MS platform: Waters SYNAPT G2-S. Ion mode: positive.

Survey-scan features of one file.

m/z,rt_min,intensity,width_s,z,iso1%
155.137,9.33,9.9e3,6,1,9
144.095,9.33,6.0e3,12,-,-
330.264,9.33,5.9e3,12,-,-
400.204,9.33,4.0e3,6,-,-
60.073,9.33,2.5e3,6,-,-
316.694,9.33,2.1e3,6,-,-
316.636,9.33,2.1e3,6,-,-
721.482,9.33,1.4e3,13,-,-
418.179,9.33,1.1e3,6,-,-
316.989,9.33,8.9e2,14,-,-
338.231,9.37,1.4e4,8,1,19
279.155,9.37,1.3e4,11,1,15
354.206,9.40,2.7e3,19,-,-
316.274,9.40,2.6e3,11,-,-
295.129,9.40,1.4e3,21,-,-
373.222,9.40,8.6e2,15,-,-
213.142,9.43,1.5e4,9,-,-
261.107,9.52,3.1e4,11,1,13
163.069,9.52,2.7e3,15,-,-
218.151,9.52,7.9e2,14,-,-
105.026,9.56,2.0e3,13,-,-
277.081,9.56,1.2e3,11,-,-
118.058,9.56,7.6e2,16,-,-
173.074,9.61,8.1e2,32,-,-
227.122,9.65,8.0e2,8,-,-
283.150,9.67,1.5e3,18,-,-
243.155,9.67,9.3e2,8,-,-
149.017,9.67,7.3e2,12,-,-
330.264,9.72,6.0e3,10,-,-
250.175,9.72,2.5e3,12,1,26
308.206,9.72,8.1e2,28,-,-
239.086,9.76,9.4e2,32,-,-
181.116,9.79,9.1e2,7,-,-
259.091,9.81,2.0e3,10,1,12
115.957,9.81,7.8e2,32,-,-
381.254,9.84,8.1e3,9,-,-
240.229,9.84,5.8e3,9,-,-
365.279,9.84,4.4e3,9,-,-
343.296,9.84,2.6e3,9,-,-
215.121,9.84,1.3e3,34,-,-
144.976,9.87,6.9e2,17,-,-
272.219,9.93,5.1e3,7,-,-
244.260,9.93,4.0e3,9,1,11
171.143,9.93,7.2e2,34,-,-
158.148,9.96,5.5e3,9,-,-
325.213,9.96,2.2e3,6,-,-
191.137,9.96,8.7e2,33,-,-
288.289,10.00,2.3e3,11,-,-
345.285,10.03,1.4e6,9,1,19
344.359,10.03,3.6e5,9,-,-
344.328,10.03,1.4e5,9,-,-
285.204,10.03,9.8e4,9,1,15
85.021,10.03,3.3e4,9,-,-
709.555,10.03,2.9e4,9,-,-
344.716,10.03,2.4e4,6,-,-
344.865,10.03,2.0e4,9,-,-
366.264,10.03,1.6e4,9,1,23
307.187,10.03,1.4e4,9,1,16
183.169,10.03,7.6e3,9,-,-
344.857,10.03,5.4e3,9,-,-
344.897,10.03,5.4e3,9,-,-
428.237,10.03,3.8e3,9,-,-
144.096,10.03,3.6e3,9,-,-
444.209,10.03,1.7e3,13,-,-
214.248,10.03,1.0e3,18,-,-
172.164,10.06,1.3e3,11,-,-
228.265,10.06,1.2e3,14,-,-
230.243,10.06,7.6e2,9,-,-
271.185,10.12,2.2e3,7,-,-
260.183,10.12,1.1e3,12,-,-
323.162,10.15,1.4e3,16,-,-
255.154,10.18,2.0e3,7,-,-
299.182,10.18,1.8e3,5,-,-
171.132,10.18,1.5e3,18,-,-
373.188,10.23,1.3e3,10,-,-
395.172,10.23,1.3e3,10,-,-
411.148,10.23,1.2e3,7,-,-
261.107,10.27,1.0e3,26,-,-
171.143,10.27,7.3e2,16,-,-
358.297,10.30,6.3e4,9,1,20
245.075,10.30,7.7e3,7,-,-
149.017,10.30,7.5e3,7,-,-
163.033,10.30,2.0e3,7,-,-
209.148,10.30,1.2e3,13,-,-
273.165,10.30,8.2e2,26,-,-
172.164,10.36,1.0e3,9,-,-
239.086,10.36,8.9e2,30,-,-
269.097,10.39,1.1e3,24,1,22
376.262,10.42,9.6e3,6,-,-
98.977,10.42,5.4e3,8,-,-
174.986,10.42,5.0e3,7,-,-
348.991,10.42,4.8e3,7,-,-
250.997,10.42,4.7e3,6,-,-
350.988,10.42,3.9e3,14,-,-
252.994,10.42,3.0e3,7,-,-
327.007,10.42,2.2e3,6,-,-
785.302,10.42,2.2e3,9,1,50
476.176,10.42,2.2e3,6,-,-
329.006,10.42,2.1e3,7,-,-
769.330,10.42,1.4e3,10,1,51
176.983,10.42,1.3e3,6,-,-
249.182,10.42,1.1e3,11,-,-
173.073,10.42,7.1e2,18,-,-
269.170,10.42,7.1e2,9,-,-
460.200,10.45,2.0e3,10,-,-
352.986,10.45,1.3e3,10,-,-
331.001,10.45,8.6e2,7,-,-
350.255,10.49,2.4e3,28,-,-
351.258,10.49,9.7e2,21,-,-
370.297,10.51,3.0e3,7,-,-
397.168,10.51,9.6e2,12,-,-
97.961,10.56,1.7e3,36,-,-
215.121,10.56,1.1e3,35,-,-
357.174,10.56,7.2e2,9,-,-
272.292,10.60,1.3e3,17,-,-
373.249,10.63,2.5e4,6,1,4
372.847,10.63,5.9e3,6,2,66
372.541,10.63,4.5e3,6,-,-
372.224,10.63,4.2e3,6,-,-
843.567,10.63,3.4e3,6,-,-
374.146,10.63,2.9e3,6,-,-
374.061,10.63,1.6e3,8,-,-
304.299,10.63,1.3e3,8,-,-
373.318,10.66,1.4e6,8,1,23
372.394,10.66,3.5e5,8,1,16
372.362,10.66,1.3e5,8,1,1
743.638,10.66,1.2e5,6,1,41
313.237,10.66,7.3e4,8,1,18
373.085,10.66,4.7e4,6,-,-
765.621,10.66,2.8e4,8,1,48
372.766,10.66,2.5e4,6,-,-
85.021,10.66,1.8e4,8,-,-
394.296,10.66,1.8e4,12,1,22
335.220,10.66,1.2e4,8,1,26
386.329,10.66,9.7e3,12,-,-
771.600,10.66,6.1e3,8,2,88
211.201,10.66,4.9e3,8,-,-
781.596,10.66,3.7e3,8,-,-
845.570,10.66,3.2e3,8,-,-
373.631,10.66,3.2e3,6,-,-
472.243,10.66,2.8e3,8,1,23
456.270,10.66,2.8e3,8,1,19
144.095,10.66,2.0e3,8,-,-
586.437,10.66,1.7e3,6,-,-
372.128,10.66,1.4e3,8,-,-
373.557,10.66,1.3e3,8,-,-
373.739,10.66,1.3e3,8,-,-
833.614,10.66,1.0e3,8,-,-
371.330,10.66,9.7e2,8,-,-
476.240,10.66,8.2e2,8,1,45
826.566,10.70,5.7e3,8,1,71
415.218,10.70,2.6e3,10,-,-
372.192,10.70,1.3e3,8,-,-
453.174,10.73,2.2e3,7,-,-
351.195,10.73,2.1e3,15,-,-
344.318,10.73,7.1e2,15,-,-
209.185,10.79,2.5e3,9,1,18
213.181,10.79,1.3e3,7,-,-
273.165,10.79,7.1e2,45,-,-
377.170,10.82,1.3e3,6,-,-
141.952,10.82,9.4e2,50,-,-
239.159,10.85,1.5e3,8,-,-
288.215,10.85,1.4e3,34,-,-
241.174,10.85,1.1e3,11,-,-
434.309,10.85,7.6e2,11,-,-
285.202,10.88,6.4e3,9,-,-
97.961,10.88,1.5e3,34,-,-
398.331,10.88,1.4e3,9,-,-
198.180,10.88,1.0e3,9,-,-
337.235,10.92,2.5e3,11,-,-
293.207,10.92,2.4e3,13,-,-
353.211,10.92,1.5e3,9,-,-
191.174,10.92,1.1e3,9,-,-
135.110,10.92,1.1e3,9,-,-
249.179,10.92,8.4e2,11,-,-
217.100,10.92,8.2e2,34,-,-
309.183,10.92,7.7e2,15,-,-
516.255,10.92,7.3e2,11,-,-
386.330,10.97,1.4e5,9,1,21
285.093,10.97,2.1e3,11,-,-
327.253,10.97,8.0e2,13,-,-
200.140,10.97,7.8e2,11,-,-
337.105,11.01,4.6e4,8,-,-
149.053,11.01,1.1e4,6,-,-
353.079,11.01,6.5e3,6,-,-
186.180,11.01,4.0e3,13,1,7
105.026,11.01,2.6e3,9,-,-
451.178,11.01,2.0e3,15,-,-
341.197,11.01,8.8e2,15,-,-
435.204,11.04,3.3e3,8,1,26
357.239,11.04,1.3e3,10,-,-
118.058,11.04,1.0e3,15,-,-
307.185,11.07,1.2e3,13,-,-
253.138,11.07,9.9e2,8,-,-
325.212,11.07,9.9e2,13,-,-
215.120,11.07,9.0e2,34,-,-
261.107,11.10,6.9e2,11,-,-
839.317,11.14,9.5e3,11,1,38
823.343,11.14,8.2e3,7,1,41
818.388,11.14,3.4e3,7,1,53
